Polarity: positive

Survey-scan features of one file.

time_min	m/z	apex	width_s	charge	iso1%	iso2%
0.06	107.956	6.1e0	4	-	-	-
0.07	115.969	8.1e0	4	-	-	-
0.08	297.076	6.1e0	2	-	-	-
0.08	128.954	3.8e1	24	-	-	-
0.10	140.966	3.0e0	4	-	-	-
0.12	100.935	3.0e0	5	-	-	-
0.13	102.011	1.1e1	5	-	-	-
0.13	156.973	9.9e0	4	-	-	-
0.14	139.963	1.1e1	4	-	-	-
0.14	130.006	5.1e0	4	-	-	-
0.14	117.938	1.5e1	5	-	-	-
0.15	115.108	3.0e0	4	-	-	-
0.18	163.092	5.1e0	2	-	-	-
0.19	143.964	2.3e1	6	-	-	-
0.19	163.946	5.1e0	4	-	-	-
0.23	139.969	1.5e1	5	-	-	-
0.24	118.942	9.1e0	4	-	-	-
0.24	115.968	4.1e0	5	-	-	-
0.25	158.008	1.6e1	4	-	-	-
0.25	101.965	3.0e0	5	-	-	-
0.25	130.966	3.9e1	7	-	-	-
0.25	149.952	7.1e0	5	-	-	-
0.25	171.993	3.0e0	4	-	-	-
0.26	112.960	1.4e1	4	-	-	-
0.28	236.942	5.1e0	4	-	-	-
0.30	281.056	5.1e0	6	-	-	-
0.32	135.943	8.1e0	3	-	-	-
0.35	118.947	1.2e1	6	-	-	-
0.35	130.008	5.1e0	4	-	-	-
0.36	140.961	4.1e0	5	-	-	-
0.38	143.964	1.9e1	6	-	-	-
0.38	139.963	1.3e1	4	-	-	-
0.38	135.941	1.2e1	5	-	-	-
0.40	186.963	2.7e1	10	-	-	-
0.40	163.942	8.1e0	4	-	-	-
0.41	106.993	6.1e0	3	-	-	-
0.43	101.967	5.1e0	8	-	-	-
0.44	159.970	1.0e1	6	-	-	-
0.44	156.970	6.9e0	4	-	-	-
0.46	142.962	1.2e1	6	-	-	-
0.46	115.963	8.1e0	7	-	-	-
0.46	114.076	6.1e0	7	-	-	-
0.47	100.515	4.1e0	6	-	-	-
0.49	112.956	1.0e1	12	-	-	-
0.49	184.990	8.1e0	6	-	-	-
0.49	131.968	3.0e0	3	-	-	-
0.50	118.943	1.1e1	3	-	-	-
0.50	163.099	9.1e0	5	-	-	-
0.50	303.880	5.1e0	5	-	-	-
0.51	158.009	1.3e1	6	-	-	-
0.52	135.944	9.1e0	3	-	-	-
0.52	130.966	3.7e1	8	-	-	-
0.54	186.958	3.0e1	10	-	-	-
0.54	117.937	2.3e1	21	-	-	-
0.54	193.921	4.1e0	6	-	-	-
0.55	125.987	4.1e0	4	-	-	-
0.55	139.014	3.0e0	2	-	-	-
0.56	142.961	1.2e1	5	-	-	-
0.56	141.000	5.1e0	5	-	-	-
0.57	142.993	3.0e0	5	-	-	-
0.57	128.953	3.3e1	3	-	-	-
0.58	130.969	3.7e1	7	-	-	-
0.58	114.072	5.1e0	5	-	-	-
0.58	102.013	3.0e0	7	-	-	-
0.60	135.949	1.2e1	5	-	-	-
0.60	138.973	3.0e0	5	-	-	-
0.62	195.922	5.1e0	5	-	-	-
0.63	160.973	3.3e0	5	-	-	-
0.65	130.965	3.3e1	3	-	-	-
0.66	128.952	2.7e1	3	-	-	-
0.66	129.141	6.3e0	4	-	-	-
0.66	114.075	5.1e0	6	-	-	-
0.69	100.023	4.2e1	4	-	-	-
0.70	301.898	3.4e1	5	-	-	-
0.70	446.837	3.1e1	3	-	-	-
0.70	152.038	3.0e1	4	-	-	-
0.70	116.989	2.7e1	3	-	-	-
0.70	127.025	1.2e1	5	-	-	-
0.71	327.897	4.4e1	4	-	-	-
0.71	785.810	1.9e1	3	-	-	-
0.71	102.023	1.6e1	3	-	-	-
0.71	636.825	9.8e0	2	-	-	-
0.71	716.803	9.1e0	4	-	-	-
0.71	843.799	8.1e0	4	-	-	-
0.72	129.028	4.4e1	4	-	-	-
0.72	130.024	2.4e1	4	-	-	-
0.72	452.889	2.1e1	4	-	-	-
0.72	387.890	1.9e1	3	-	-	-
0.73	256.941	3.9e1	4	-	-	-
0.73	149.955	3.2e1	5	-	-	-
0.74	117.947	2.7e1	3	-	-	-
0.78	1299.396	3.8e1	3	-	-	-
0.83	133.062	4.2e1	2	-	-	-
0.87	118.087	3.2e1	2	-	-	-
0.89	564.216	4.4e1	2	-	-	-
0.89	261.041	1.4e1	4	-	-	-
0.90	166.915	1.3e1	3	-	-	-
0.94	1062.255	3.1e1	2	-	-	-
0.94	189.042	1.7e1	5	-	-	-
0.95	115.038	2.4e1	5	-	-	-
